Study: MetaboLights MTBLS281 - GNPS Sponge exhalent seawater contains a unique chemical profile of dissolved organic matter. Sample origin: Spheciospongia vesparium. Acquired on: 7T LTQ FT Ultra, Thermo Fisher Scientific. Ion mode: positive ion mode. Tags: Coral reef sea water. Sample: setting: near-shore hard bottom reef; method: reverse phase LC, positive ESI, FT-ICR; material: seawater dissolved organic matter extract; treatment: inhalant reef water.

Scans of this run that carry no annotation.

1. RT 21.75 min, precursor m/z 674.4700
peakList = {297.0755: 67, 339.7485: 62, 397.0656: 52, 409.6979: 54, 434.3181: 37, 461.0304: 41, 496.1550: 37, 533.9666: 56, 537.0338: 59, 546.2886: 43, 547.3955: 123, 560.3637: 81, 567.9479: 45, 586.3735: 69, 594.0716: 65, 598.2779: 64, 603.2538: 40, 612.3730: 118, 613.2553: 55, 614.0750: 53, 629.0972: 67, 631.3737: 104, 638.4331: 246, 639.1463: 47, 643.0658: 72, 643.9122: 43, 656.3351: 438, 657.2169: 999}

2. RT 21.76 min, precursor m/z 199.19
peakList = {68.9561: 82, 71.9134: 58, 80.9948: 136, 82.9895: 294, 84.1071: 129, 94.8710: 123, 96.0125: 99, 96.9651: 140, 100.1350: 71, 101.1161: 63, 107.0939: 143, 107.9397: 159, 110.9863: 199, 111.9371: 77, 113.9882: 93, 121.1458: 159, 122.0307: 95, 128.0070: 99, 129.0597: 84, 135.0246: 75, 139.0029: 97, 140.0043: 78, 143.1220: 160, 153.1411: 179, 157.0868: 373, 170.9932: 331, 181.0547: 999, 182.0527: 195}

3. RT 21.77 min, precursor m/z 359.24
peakList = {203.1958: 49, 214.0236: 33, 229.0746: 39, 232.1383: 51, 245.0335: 44, 257.1601: 26, 271.0736: 28, 277.1699: 28, 281.2512: 30, 285.0522: 51, 297.0851: 68, 298.2173: 34, 299.1499: 99, 299.9671: 33, 301.1694: 62, 302.7643: 70, 305.1864: 34, 313.1968: 138, 314.0259: 75, 315.2691: 78, 317.3006: 44, 323.1899: 85, 327.0470: 54, 330.1944: 31, 331.1980: 47, 340.3497: 309, 341.1282: 999, 342.1033: 136}

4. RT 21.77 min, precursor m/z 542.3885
peakList = {199.2108: 528, 307.7709: 29, 330.9062: 58, 414.2655: 21, 419.1515: 21, 443.1432: 48, 466.9900: 32, 481.3716: 25, 497.3463: 82, 498.1067: 89, 507.2285: 35, 511.4131: 23, 523.7672: 72, 524.3651: 157, 525.1475: 999}

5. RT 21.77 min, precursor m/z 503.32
peakList = {254.9942: 46, 273.1832: 73, 281.1700: 53, 286.9584: 54, 305.2397: 45, 321.1923: 65, 331.2641: 670, 332.2258: 76, 346.3664: 49, 351.3993: 48, 375.1924: 63, 387.2702: 53, 403.2792: 46, 415.0818: 90, 431.2130: 63, 441.2263: 123, 445.3757: 90, 457.1484: 129, 458.1512: 56, 459.1884: 145, 461.1127: 39, 467.1927: 172, 471.1228: 61, 471.7278: 47, 485.1979: 999, 486.0595: 146, 487.1216: 45, 494.2596: 57}

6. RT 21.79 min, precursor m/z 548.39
peakList = {301.2375: 152, 331.2389: 83, 350.3463: 96, 375.3403: 437, 376.2172: 234, 388.3383: 68, 422.0869: 66, 447.5155: 65, 448.9544: 160, 460.3656: 93, 460.9734: 85, 465.2679: 99, 466.8176: 85, 467.3453: 179, 469.9913: 94, 476.9588: 76, 485.0516: 452, 486.4505: 131, 487.3791: 61, 503.0648: 234, 504.2074: 290, 505.2161: 284, 507.0197: 70, 510.4382: 101, 512.3773: 238, 513.2291: 105, 530.1489: 999, 531.0873: 442}

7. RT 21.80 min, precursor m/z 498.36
peakList = {199.2206: 383, 339.9377: 29, 358.0338: 44, 371.1846: 64, 373.4407: 36, 383.2986: 30, 385.3165: 43, 390.0060: 31, 393.3083: 53, 411.0658: 40, 418.3523: 43, 428.2360: 47, 435.0679: 63, 436.5341: 33, 441.3109: 31, 449.1879: 28, 453.0573: 120, 453.7939: 39, 454.3759: 31, 454.9374: 36, 455.7371: 37, 461.9574: 27, 462.4600: 76, 463.1130: 50, 471.3097: 67, 479.9572: 235, 481.1602: 999, 489.8049: 77}

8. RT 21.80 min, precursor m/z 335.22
peakList = {192.9883: 21, 194.9823: 24, 203.2150: 24, 207.1263: 33, 208.1620: 37, 236.9578: 28, 239.2879: 28, 247.2487: 21, 255.1966: 22, 257.1176: 37, 261.2421: 50, 269.1980: 40, 271.1127: 59, 273.2271: 32, 275.1721: 65, 276.2408: 23, 277.3316: 37, 281.1462: 31, 289.0552: 246, 291.1781: 32, 293.0383: 32, 297.2217: 27, 299.0529: 230, 302.9409: 27, 307.1693: 47, 317.0506: 999, 318.0645: 50, 326.8356: 23}

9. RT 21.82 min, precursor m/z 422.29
peakList = {360.2311: 30, 369.1352: 61, 378.1011: 24, 386.2065: 35, 387.2083: 820, 390.1561: 21, 404.0248: 269, 405.0362: 999}

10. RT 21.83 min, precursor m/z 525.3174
peakList = {199.2359: 317, 251.2086: 35, 271.1393: 64, 283.0632: 89, 356.0757: 39, 359.1830: 45, 361.2299: 42, 379.1699: 57, 397.2432: 95, 399.2401: 43, 401.4614: 38, 407.4254: 43, 445.2231: 151, 446.1857: 44, 454.5548: 40, 462.1530: 57, 463.2428: 88, 464.7587: 39, 467.3730: 50, 470.9450: 43, 478.8750: 80, 479.4392: 90, 481.2644: 172, 489.0893: 188, 494.9463: 42, 507.1078: 999, 508.2058: 138, 516.1595: 83}

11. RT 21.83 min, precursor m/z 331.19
peakList = {171.2177: 38, 195.0886: 43, 203.1472: 29, 204.0985: 56, 225.1080: 32, 228.9206: 27, 233.1487: 28, 245.1622: 26, 252.3111: 30, 253.0045: 27, 257.2521: 44, 260.2120: 29, 267.2947: 32, 269.1967: 49, 271.2115: 81, 272.1251: 50, 273.1434: 34, 274.9945: 53, 285.1671: 179, 286.1319: 34, 287.1677: 76, 288.0950: 32, 295.1655: 156, 299.1166: 47, 301.0630: 33, 303.1357: 62, 313.1009: 999, 314.1325: 82}

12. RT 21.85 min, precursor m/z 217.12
peakList = {110.9722: 46, 119.1030: 46, 121.0014: 23, 131.1309: 50, 132.9751: 52, 135.0870: 30, 143.1211: 38, 145.1821: 42, 147.0647: 28, 148.0118: 41, 155.0440: 33, 157.0673: 140, 158.1109: 96, 159.1400: 33, 161.0733: 205, 171.1076: 999, 172.0686: 71, 173.0894: 192, 174.1324: 85, 175.1555: 131, 176.0411: 33, 180.9614: 51, 188.1562: 23, 189.1260: 713, 195.9836: 42, 199.0264: 413, 200.1272: 51, 201.9869: 593}

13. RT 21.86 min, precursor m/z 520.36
peakList = {254.2851: 28, 310.0110: 53, 339.1438: 57, 374.3022: 33, 380.0477: 35, 391.1401: 36, 392.3594: 54, 399.1577: 51, 406.0144: 36, 419.0724: 29, 424.9910: 54, 441.3101: 31, 449.2238: 27, 457.5508: 75, 459.5584: 42, 462.1899: 29, 466.1499: 30, 467.1201: 327, 474.1891: 75, 475.4195: 119, 476.1901: 59, 476.7887: 43, 484.5671: 411, 485.0990: 999, 488.1867: 29, 501.5967: 121, 502.1967: 636, 503.1431: 436}

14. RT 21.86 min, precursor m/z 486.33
peakList = {187.1231: 55, 283.1158: 28, 330.2289: 37, 333.1763: 34, 359.1526: 162, 360.0520: 46, 399.2503: 39, 400.1219: 48, 403.0308: 28, 404.2028: 115, 405.1793: 52, 423.3249: 110, 424.2329: 131, 425.4527: 59, 427.2717: 32, 428.3855: 49, 432.2573: 39, 439.8607: 48, 441.3730: 55, 442.2548: 147, 443.3512: 61, 449.7703: 131, 450.2960: 160, 451.1418: 152, 467.2104: 58, 468.1599: 999, 469.3001: 327, 477.7526: 28}

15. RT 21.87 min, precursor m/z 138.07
peakList = {56.0069: 67, 94.9932: 75, 95.9031: 979, 96.8830: 999, 120.0767: 196, 121.0317: 149}

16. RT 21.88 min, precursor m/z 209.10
peakList = {94.8638: 28, 103.0416: 66, 105.0089: 85, 109.0719: 34, 120.9223: 25, 123.9287: 42, 130.9193: 999, 135.0546: 47, 139.1342: 33, 147.1588: 49, 149.1351: 79, 150.1383: 49, 151.1472: 32, 152.1291: 24, 153.1269: 29, 163.1041: 110, 164.1811: 35, 165.1084: 50, 166.0841: 54, 167.0639: 212, 173.0512: 39, 177.0401: 31, 179.1762: 30, 181.0226: 320, 190.9727: 683, 192.1769: 79, 193.2251: 27, 194.0426: 98}

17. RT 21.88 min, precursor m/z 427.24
peakList = {145.0940: 29, 208.1256: 26, 253.1642: 27, 262.8880: 70, 269.0390: 144, 273.0796: 27, 287.2454: 26, 299.2165: 78, 300.3125: 107, 316.2632: 40, 327.2284: 26, 339.1089: 29, 349.3322: 53, 354.3078: 54, 363.2509: 57, 365.2448: 54, 381.0559: 120, 382.2556: 86, 383.0905: 114, 384.1680: 47, 384.9585: 34, 390.2568: 35, 391.1269: 200, 399.1671: 49, 408.1640: 100, 408.6671: 136, 409.1993: 999, 410.3048: 150}

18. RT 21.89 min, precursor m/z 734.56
peakList = {332.3383: 99, 341.2851: 37, 344.1492: 64, 382.0898: 59, 388.3444: 50, 403.2125: 47, 455.2848: 85, 507.2985: 198, 522.5696: 69, 551.3911: 102, 553.3619: 57, 558.3839: 84, 607.4314: 120, 614.5415: 34, 625.4846: 60, 628.1221: 33, 630.5193: 105, 641.2037: 159, 665.7278: 103, 680.2012: 65, 690.1106: 109, 691.4441: 36, 698.6691: 233, 699.5007: 56, 702.2723: 164, 707.5875: 57, 716.1192: 999, 716.9519: 347}

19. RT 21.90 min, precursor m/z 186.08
peakList = {59.9290: 34, 87.9797: 22, 125.9404: 251, 126.8656: 51, 138.0092: 39, 140.0061: 32, 142.0822: 35, 144.0503: 248, 144.8586: 22, 157.9757: 36, 167.9120: 999, 169.1598: 60, 171.1064: 29}

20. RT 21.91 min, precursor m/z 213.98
peakList = {71.0316: 51, 71.9715: 123, 84.9798: 88, 87.9399: 186, 95.0709: 52, 118.9133: 61, 136.9081: 77, 140.0926: 70, 143.1179: 97, 152.0606: 44, 153.0834: 46, 154.1620: 100, 167.0345: 173, 170.1201: 211, 170.9931: 343, 172.1308: 398, 172.8446: 645, 174.0321: 47, 177.0637: 131, 178.0336: 47, 183.1748: 111, 184.1939: 51, 185.2142: 218, 186.0360: 166, 194.9593: 427, 196.0215: 999, 196.8957: 250, 199.0096: 56}

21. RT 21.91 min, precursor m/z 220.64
peakList = {135.0292: 45, 136.0232: 36, 147.1407: 62, 148.9712: 56, 151.0645: 60, 161.1238: 65, 162.0419: 42, 163.1871: 76, 164.0977: 68, 165.1533: 48, 174.1147: 81, 175.0545: 214, 176.0918: 50, 177.1502: 95, 178.0334: 238, 179.0905: 264, 184.0125: 46, 185.1418: 50, 188.1985: 46, 189.2109: 42, 191.1518: 56, 192.0966: 194, 193.0679: 183, 202.0563: 999, 203.0119: 563, 204.0424: 202, 204.9904: 45, 206.0510: 77}

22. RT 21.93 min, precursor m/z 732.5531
peakList = {277.1725: 129, 284.3452: 180, 395.1649: 161, 396.3273: 96, 443.3321: 120, 459.1389: 188, 461.0181: 198, 476.5101: 134, 496.5316: 94, 525.4672: 145, 570.3202: 201, 571.5317: 225, 592.2208: 166, 604.1099: 638, 640.4008: 157, 642.3998: 220, 645.3403: 118, 651.9460: 90, 668.9675: 124, 682.9891: 211, 684.5621: 266, 686.0490: 290, 695.7567: 130, 696.4949: 218, 700.2059: 104, 705.0692: 158, 714.2952: 999, 715.2458: 768}

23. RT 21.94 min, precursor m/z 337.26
peakList = {193.0029: 25, 203.1677: 28, 222.0853: 31, 231.1809: 31, 235.2764: 22, 239.0720: 27, 241.1267: 33, 243.0928: 22, 255.1797: 33, 259.1071: 22, 263.0146: 23, 273.1807: 84, 277.1845: 91, 278.0904: 37, 291.1013: 133, 293.0888: 66, 296.1714: 35, 301.1695: 183, 304.9474: 27, 307.2534: 23, 308.9705: 58, 319.1226: 999, 320.1036: 72}

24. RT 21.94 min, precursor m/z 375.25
peakList = {207.9883: 30, 215.2273: 39, 231.0788: 173, 233.2708: 33, 243.1772: 44, 247.1145: 43, 269.1588: 36, 275.2451: 33, 287.2576: 46, 288.8868: 40, 297.1832: 54, 301.2763: 40, 311.1527: 51, 314.1880: 37, 315.1071: 36, 317.2965: 32, 321.1612: 37, 328.3749: 58, 329.0584: 231, 330.3150: 83, 331.1482: 75, 332.1376: 85, 339.0944: 222, 342.9328: 55, 347.2768: 93, 356.1974: 150, 357.0165: 999, 358.0718: 175}

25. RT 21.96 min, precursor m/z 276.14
peakList = {97.8993: 22, 124.0404: 32, 174.0915: 40, 176.0046: 21, 177.1264: 22, 186.0727: 73, 188.0761: 38, 188.9963: 26, 190.1993: 55, 200.1837: 24, 204.0633: 31, 205.2490: 34, 216.1812: 66, 217.1992: 32, 219.1743: 22, 219.8494: 20, 230.1328: 129, 231.0745: 108, 232.1567: 104, 233.2066: 48, 234.1548: 60, 239.9932: 27, 244.2043: 32, 245.1201: 23, 248.0618: 65, 258.0984: 999, 259.0149: 128, 261.2370: 52}

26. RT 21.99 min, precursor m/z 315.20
peakList = {161.0042: 45, 183.2156: 25, 185.1814: 36, 187.0614: 484, 205.0911: 59, 212.1601: 35, 213.1662: 37, 215.2549: 23, 225.0690: 22, 227.1234: 37, 231.0754: 26, 232.9892: 21, 237.0994: 28, 241.0943: 234, 251.0786: 30, 255.2084: 84, 257.0344: 50, 259.1606: 61, 269.1003: 253, 270.0715: 81, 271.1598: 92, 273.1563: 100, 279.1075: 195, 283.1884: 53, 285.2927: 28, 287.1078: 150, 297.0623: 999, 298.2120: 28}

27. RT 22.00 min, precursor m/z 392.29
peakList = {149.0424: 115, 150.1263: 104, 166.9110: 97, 202.2554: 32, 249.2664: 45, 256.0620: 33, 274.3401: 49, 280.0237: 100, 305.2113: 57, 307.3132: 72, 315.0921: 67, 319.1868: 30, 329.0730: 38, 330.2743: 57, 331.1047: 64, 333.3374: 67, 334.1328: 79, 336.3887: 42, 346.1471: 153, 347.1691: 86, 348.2023: 60, 349.2070: 32, 356.0254: 130, 357.1342: 78, 360.1995: 34, 374.1706: 999, 375.1485: 157, 377.1558: 32}

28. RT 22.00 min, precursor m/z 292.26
peakList = {162.1769: 25, 166.0327: 21, 174.9866: 42, 185.0258: 35, 218.2128: 22, 219.1139: 999, 228.9914: 25, 230.1305: 31, 232.2023: 95, 233.1199: 47, 234.1557: 23, 236.2015: 54, 238.2299: 26, 246.1698: 225, 247.1561: 34, 248.1598: 86, 249.1917: 25, 250.1476: 27, 251.1270: 42, 256.0300: 99, 260.1219: 22, 264.1866: 54, 274.0339: 541, 275.0358: 173, 277.2328: 31}

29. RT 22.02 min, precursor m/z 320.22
peakList = {132.0636: 21, 145.0484: 26, 146.1089: 24, 157.0792: 44, 180.0310: 21, 188.0859: 257, 206.0358: 160, 230.1861: 55, 232.1490: 25, 274.1640: 96, 276.0984: 27, 284.0721: 110, 292.2123: 23, 302.1992: 999, 303.0571: 32}

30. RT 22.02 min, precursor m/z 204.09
peakList = {84.1189: 22, 125.9767: 656, 138.0815: 157, 143.9641: 59, 161.9905: 72, 167.9176: 438, 176.1003: 79, 185.9978: 999, 187.0235: 52, 189.1375: 23}

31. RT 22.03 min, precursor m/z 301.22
peakList = {135.1263: 37, 145.1217: 25, 149.0762: 27, 171.0109: 32, 187.2002: 31, 191.1512: 38, 201.2417: 26, 213.0949: 55, 223.1472: 25, 227.2153: 92, 231.0416: 65, 237.2718: 54, 239.0390: 25, 241.1256: 119, 243.0826: 67, 244.1903: 25, 245.1424: 92, 255.1656: 235, 256.1056: 40, 257.1855: 29, 258.1633: 29, 265.2225: 200, 269.0378: 77, 273.2233: 65, 274.2448: 29, 283.1471: 999, 284.1631: 117, 286.2911: 33}

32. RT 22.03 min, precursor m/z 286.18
peakList = {155.0299: 23, 167.0070: 124, 180.9988: 28, 183.0733: 34, 184.0532: 999, 185.0057: 99, 198.9126: 24, 212.1507: 26, 216.0202: 21, 226.1447: 130, 227.1489: 75, 228.1326: 32, 230.2498: 45, 240.1698: 50, 241.2516: 44, 242.1322: 45, 243.1129: 24, 244.1223: 60, 250.1158: 31, 254.1180: 250, 258.0327: 98, 268.0538: 499, 268.9730: 102}

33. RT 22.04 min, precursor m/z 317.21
peakList = {149.1288: 31, 187.0978: 20, 188.1197: 21, 203.0159: 25, 211.1060: 28, 218.0981: 24, 219.2425: 23, 221.1657: 40, 229.2132: 30, 232.9964: 39, 243.1501: 33, 253.2419: 30, 256.1182: 21, 257.2663: 75, 259.0411: 23, 263.2010: 31, 271.1650: 188, 272.1889: 23, 273.1236: 51, 275.2825: 22, 281.1643: 74, 285.0612: 71, 287.0217: 40, 288.9978: 46, 299.0819: 999, 300.0424: 46}

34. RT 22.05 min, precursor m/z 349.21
peakList = {267.1476: 26, 271.0586: 27, 277.0962: 61, 285.2574: 34, 289.0691: 27, 295.3153: 128, 303.1583: 68, 304.1858: 25, 305.1682: 43, 306.8617: 30, 313.0907: 134, 317.0020: 46, 321.0533: 33, 331.0252: 999, 332.1949: 50}

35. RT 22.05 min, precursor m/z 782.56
peakList = {300.3666: 189, 304.8961: 248, 348.8086: 276, 408.9093: 147, 444.4081: 185, 540.8939: 170, 543.2858: 116, 546.1337: 295, 548.2797: 214, 574.2962: 220, 637.2780: 107, 644.4721: 264, 649.7490: 187, 662.3189: 149, 666.4058: 219, 678.1133: 169, 718.9844: 204, 722.0640: 504, 734.4588: 138, 735.8422: 205, 737.5575: 141, 738.1948: 304, 746.0789: 312, 747.3342: 210, 754.9595: 120, 764.0986: 883, 764.5986: 427, 765.3687: 999}

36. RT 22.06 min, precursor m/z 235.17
peakList = {123.0746: 31, 133.0530: 29, 135.0844: 35, 147.0140: 28, 150.9053: 33, 159.2090: 27, 161.2049: 30, 163.0590: 26, 165.1680: 42, 167.0703: 33, 175.0677: 237, 177.1494: 35, 179.0421: 522, 188.9288: 129, 190.1506: 36, 191.1447: 105, 193.0279: 156, 197.1700: 27, 199.1472: 48, 205.2448: 20, 206.2415: 27, 207.1452: 141, 217.0803: 999, 218.0782: 52}

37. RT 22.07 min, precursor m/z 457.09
peakList = {257.1417: 56, 273.0578: 30, 274.0431: 35, 277.0359: 43, 283.1953: 68, 293.0694: 98, 293.7499: 28, 305.3233: 31, 311.1839: 67, 312.1978: 36, 317.2430: 32, 329.1190: 113, 337.0380: 33, 345.1031: 30, 372.9428: 30, 392.9537: 31, 395.2361: 50, 395.9853: 28, 398.0264: 37, 399.2790: 65, 410.3193: 48, 411.1497: 176, 412.2428: 116, 413.3026: 99, 421.1112: 284, 438.2074: 409, 439.1061: 999, 440.0859: 127}

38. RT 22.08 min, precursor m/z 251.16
peakList = {121.0540: 52, 123.0255: 41, 133.0939: 74, 134.9698: 56, 145.0257: 41, 146.8103: 41, 149.1292: 56, 153.1085: 50, 163.2054: 69, 167.0267: 32, 173.0554: 99, 177.0632: 238, 178.9291: 34, 181.0614: 33, 187.1820: 74, 191.1757: 312, 191.9998: 50, 194.9602: 106, 205.0950: 165, 206.0316: 44, 207.1892: 83, 209.0911: 99, 215.2171: 170, 219.2450: 76, 223.1314: 103, 233.1481: 999, 234.2003: 112, 236.1040: 43}

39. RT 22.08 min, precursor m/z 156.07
peakList = {73.0506: 26, 96.9873: 33, 100.1226: 47, 110.0132: 438, 111.1506: 31, 111.8532: 32, 113.0876: 48, 113.9136: 634, 126.0547: 75, 128.0486: 159, 137.9865: 999, 138.9586: 60}

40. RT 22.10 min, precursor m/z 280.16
peakList = {141.9299: 22, 149.0109: 306, 150.0164: 336, 166.9458: 983, 167.9428: 895, 205.1909: 26, 205.8741: 61, 206.8099: 42, 212.2708: 30, 216.2274: 35, 220.1017: 74, 221.1054: 59, 222.2734: 86, 224.0744: 23, 234.2514: 174, 236.2302: 71, 237.1594: 25, 239.1629: 78, 244.0497: 89, 245.1459: 104, 246.0096: 21, 248.1554: 27, 252.0237: 77, 253.1757: 21, 261.1925: 29, 262.0153: 999, 263.0305: 174, 265.9897: 25}

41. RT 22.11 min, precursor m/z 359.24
peakList = {162.0464: 24, 189.1091: 24, 194.1328: 32, 214.1096: 23, 231.2397: 44, 231.9416: 27, 233.1673: 23, 245.1398: 36, 247.1904: 23, 269.0725: 29, 277.2029: 27, 285.2312: 47, 290.9355: 24, 295.2028: 147, 298.2346: 113, 299.2354: 62, 301.1672: 45, 313.1136: 148, 314.3730: 33, 315.2909: 116, 317.2540: 30, 323.1525: 123, 327.1338: 52, 330.1133: 23, 331.1882: 105, 340.1943: 38, 341.1179: 999, 342.0437: 87}

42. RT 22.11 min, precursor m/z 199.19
peakList = {73.8993: 69, 79.0902: 96, 80.9259: 94, 82.0728: 81, 83.0823: 231, 84.0271: 93, 95.0114: 83, 96.0115: 59, 98.0204: 179, 100.0598: 114, 108.0850: 146, 111.0433: 135, 114.9307: 97, 122.0156: 107, 125.1115: 89, 127.9938: 76, 129.1201: 83, 139.0808: 100, 140.0363: 70, 143.0357: 90, 153.1274: 131, 155.0616: 73, 157.0844: 439, 158.0708: 61, 171.1565: 413, 172.1176: 72, 181.0505: 999, 181.9515: 184}

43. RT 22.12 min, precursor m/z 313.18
peakList = {158.1139: 26, 158.9640: 26, 177.1650: 21, 181.1321: 37, 185.0862: 48, 186.0814: 29, 191.0800: 24, 199.1361: 60, 203.1302: 60, 211.0870: 25, 217.0527: 26, 227.2067: 72, 231.1703: 70, 239.1759: 49, 243.2739: 50, 251.3150: 37, 253.1866: 112, 254.2595: 41, 257.2276: 48, 267.0858: 259, 268.0390: 38, 269.0275: 63, 271.1542: 138, 277.0417: 140, 281.0926: 24, 285.0469: 119, 295.1509: 999, 296.0878: 67}

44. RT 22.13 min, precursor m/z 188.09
peakList = {59.9684: 44, 87.8735: 30, 90.0417: 31, 97.0877: 26, 109.9414: 25, 110.9858: 48, 113.9897: 39, 124.0907: 38, 125.9147: 389, 128.0541: 36, 128.8300: 59, 131.8665: 22, 139.8661: 33, 140.9885: 30, 142.0676: 79, 146.0374: 263, 147.0567: 61, 156.0150: 42, 160.1545: 70, 161.0919: 45, 167.9986: 28, 170.0593: 999, 171.0545: 37, 173.0811: 31, 179.2157: 30}

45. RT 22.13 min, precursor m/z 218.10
peakList = {83.9424: 55, 119.0154: 61, 125.8734: 302, 134.9077: 71, 136.0538: 149, 138.1559: 107, 145.1808: 73, 148.0992: 70, 157.0317: 129, 157.9428: 65, 159.0875: 62, 161.1634: 59, 162.0054: 121, 168.1143: 847, 171.1440: 259, 172.0193: 424, 174.0384: 54, 175.0561: 236, 175.9099: 209, 176.9724: 133, 186.0613: 525, 189.0349: 227, 190.0209: 537, 198.9850: 88, 199.9777: 999, 201.0054: 125, 201.8890: 184, 203.0289: 266}

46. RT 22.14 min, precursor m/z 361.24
peakList = {205.1560: 30, 216.9052: 53, 219.1051: 29, 233.0325: 42, 234.2415: 94, 244.2677: 37, 259.1505: 42, 262.8589: 26, 273.1907: 50, 276.1195: 43, 279.2369: 68, 287.1427: 65, 297.0335: 88, 299.2638: 74, 301.0072: 79, 303.0623: 73, 311.1176: 51, 315.0931: 141, 316.2216: 134, 317.0209: 64, 317.9930: 76, 319.1981: 37, 325.0315: 135, 329.2569: 29, 333.2898: 139, 342.2321: 120, 343.0860: 999, 344.2397: 198}

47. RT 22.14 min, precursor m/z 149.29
peakList = {73.1073: 65, 81.0691: 218, 93.0600: 198, 102.9577: 69, 105.0747: 246, 106.0246: 78, 107.1120: 206, 108.0124: 322, 121.0773: 999, 121.9357: 145, 130.8820: 505, 133.1253: 90, 135.0032: 80}

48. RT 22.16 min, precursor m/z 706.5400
peakList = {261.2605: 122, 279.0888: 224, 313.9892: 124, 387.3989: 162, 406.1623: 185, 409.2894: 120, 424.2546: 211, 444.0497: 195, 486.4966: 143, 530.2851: 380, 543.3199: 256, 602.8447: 128, 607.0334: 156, 609.2597: 217, 616.2994: 207, 617.4523: 120, 624.3137: 257, 628.4332: 430, 643.4013: 147, 650.7421: 143, 658.0914: 129, 660.2236: 141, 670.5772: 372, 673.3312: 192, 675.4395: 183, 687.6429: 338, 688.2686: 999, 689.2415: 803}

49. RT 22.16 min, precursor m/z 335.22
peakList = {158.9895: 29, 195.1291: 36, 204.9122: 26, 215.1285: 29, 219.1276: 38, 221.1136: 32, 222.8895: 25, 233.9917: 35, 243.0720: 22, 257.2869: 24, 259.2301: 37, 261.1837: 40, 265.1939: 28, 271.1814: 79, 273.0055: 21, 275.2489: 51, 277.2097: 76, 279.0066: 36, 289.1964: 196, 289.9747: 25, 291.3402: 39, 292.1280: 38, 299.0569: 163, 303.1356: 46, 307.1188: 50, 308.1053: 33, 317.0893: 999, 318.1663: 92}

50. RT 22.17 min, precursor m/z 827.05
peakList = {276.1272: 86, 363.3669: 102, 380.4294: 274, 408.1946: 47, 409.1730: 195, 432.1121: 172, 441.8665: 66, 466.1279: 93, 481.2798: 125, 509.0034: 159, 573.3299: 308, 625.1367: 65, 645.0897: 157, 656.4094: 149, 698.2425: 139, 699.3384: 414, 703.2299: 289, 739.0326: 103, 765.4507: 395, 769.9155: 112, 771.4422: 82, 780.3220: 301, 782.4692: 297, 783.0540: 422, 790.0835: 740, 791.2887: 198, 808.4258: 442, 809.0627: 999}

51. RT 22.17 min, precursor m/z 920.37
peakList = {395.3608: 672, 404.0843: 890, 438.0045: 497, 446.1136: 999, 533.3933: 871, 560.2829: 273, 608.3682: 366, 726.0834: 65, 751.3710: 355, 792.2302: 700, 839.9122: 825, 862.6921: 250, 902.2097: 312}
